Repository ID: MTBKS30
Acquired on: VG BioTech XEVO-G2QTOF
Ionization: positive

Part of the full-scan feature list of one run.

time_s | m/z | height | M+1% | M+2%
219 | 639.110 | 3.8e1 | - | -
220 | 803.193 | 2.5e2 | - | -
220 | 935.244 | 2.2e2 | - | -
220 | 853.281 | 1.1e2 | - | -
221 | 932.241 | 1.6e3 | - | -
221 | 803.207 | 1.8e2 | - | -
221 | 852.287 | 1.5e2 | - | -
222 | 935.251 | 1.3e2 | 29 | -
222 | 933.231 | 7.6e2 | - | -
222 | 834.275 | 1.9e2 | 70 | 21
222 | 816.263 | 6.4e1 | - | -
222 | 803.188 | 1.7e2 | - | -
223 | 933.248 | 6.8e2 | - | -
223 | 914.228 | 1.4e2 | - | -
223 | 705.228 | 9.6e1 | - | -
223 | 179.046 | 8.0e1 | - | -
224 | 852.295 | 2.1e2 | - | -
225 | 818.295 | 1.0e2 | - | -
226 | 916.256 | 9.3e2 | 57 | 39
229 | 93.069 | 4.9e2 | - | -
229 | 224.165 | 3.3e3 | - | -
229 | 124.112 | 1.1e3 | - | -
231 | 125.118 | 9.4e1 | - | -
233 | 541.154 | 3.0e1 | - | -
233 | 630.203 | 8.8e2 | 63 | -
233 | 509.177 | 4.8e2 | - | -
233 | 147.079 | 8.4e1 | - | -
233 | 648.214 | 1.9e3 | 41 | 16
233 | 122.025 | 1.8e2 | - | -
234 | 631.196 | 3.4e2 | - | -
235 | 584.178 | 4.0e1 | - | -
240 | 288.055 | 9.8e1 | - | -
240 | 583.150 | 3.7e1 | - | -
240 | 582.161 | 1.4e2 | - | -
240 | 287.055 | 7.6e2 | - | -
241 | 581.154 | 2.4e2 | - | -
241 | 581.128 | 5.7e1 | - | -
241 | 449.116 | 4.7e1 | - | -
241 | 581.144 | 2.5e2 | - | -
242 | 288.070 | 6.4e1 | - | -
247 | 287.055 | 2.2e4 | 18 | 3
247 | 449.108 | 5.6e3 | 24 | -
247 | 153.019 | 4.3e2 | - | -
249 | 153.023 | 1.6e2 | - | -
249 | 451.111 | 2.8e2 | - | -
249 | 153.014 | 2.3e2 | - | -
251 | 451.123 | 7.1e1 | - | -
251 | 450.125 | 1.1e2 | - | -
255 | 449.102 | 3.0e2 | - | -
258 | 609.159 | 3.8e2 | 37 | -
259 | 529.207 | 1.1e2 | - | -
259 | 465.185 | 7.8e1 | - | -
266 | 122.027 | 2.3e2 | - | -
266 | 630.198 | 1.2e2 | - | -
266 | 527.191 | 6.8e1 | - | -
266 | 648.211 | 1.8e3 | 31 | 15
267 | 509.181 | 2.5e2 | - | -
275 | 463.118 | 4.3e2 | - | -
280 | 632.214 | 9.3e2 | - | -
280 | 510.183 | 1.2e2 | - | -
280 | 475.173 | 4.5e1 | - | -
280 | 493.175 | 1.7e2 | - | -
280 | 631.200 | 8.8e1 | - | -
280 | 510.170 | 5.1e1 | - | -
281 | 632.223 | 1.2e3 | 34 | -
281 | 493.192 | 1.3e2 | - | -
281 | 614.195 | 9.8e1 | - | -
282 | 634.228 | 1.3e2 | - | -
286 | 632.206 | 1.0e2 | - | -
286 | 631.187 | 5.7e1 | - | -
287 | 528.207 | 1.2e2 | - | -
287 | 481.196 | 1.1e2 | - | -
287 | 500.215 | 3.9e1 | - | -
287 | 122.027 | 5.4e2 | - | -
287 | 481.183 | 1.9e2 | - | -
287 | 500.193 | 5.1e1 | - | -
288 | 527.189 | 6.8e2 | - | -
288 | 122.024 | 5.0e2 | - | -
288 | 651.223 | 1.4e2 | - | -
288 | 499.196 | 1.3e2 | - | -
288 | 528.183 | 1.0e2 | - | -
288 | 511.185 | 3.2e1 | - | -
288 | 648.210 | 4.8e3 | 39 | 14
288 | 491.180 | 1.2e2 | - | -
293 | 509.190 | 3.9e2 | - | -
293 | 631.197 | 1.6e2 | - | -
294 | 122.027 | 4.1e2 | - | -
294 | 509.176 | 3.8e2 | - | -
294 | 527.191 | 3.6e2 | - | -
294 | 648.212 | 3.7e3 | - | -
294 | 527.199 | 4.3e2 | - | -
294 | 650.213 | 3.4e2 | 28 | -
295 | 528.186 | 1.6e2 | - | -
295 | 481.187 | 1.2e2 | - | -
295 | 481.173 | 9.0e1 | - | -
299 | 834.273 | 2.4e2 | 70 | 24
303 | 527.191 | 1.9e2 | - | -
303 | 133.064 | 6.8e1 | - | -
304 | 607.149 | 8.2e2 | - | -
307 | 481.204 | 7.1e1 | - | -
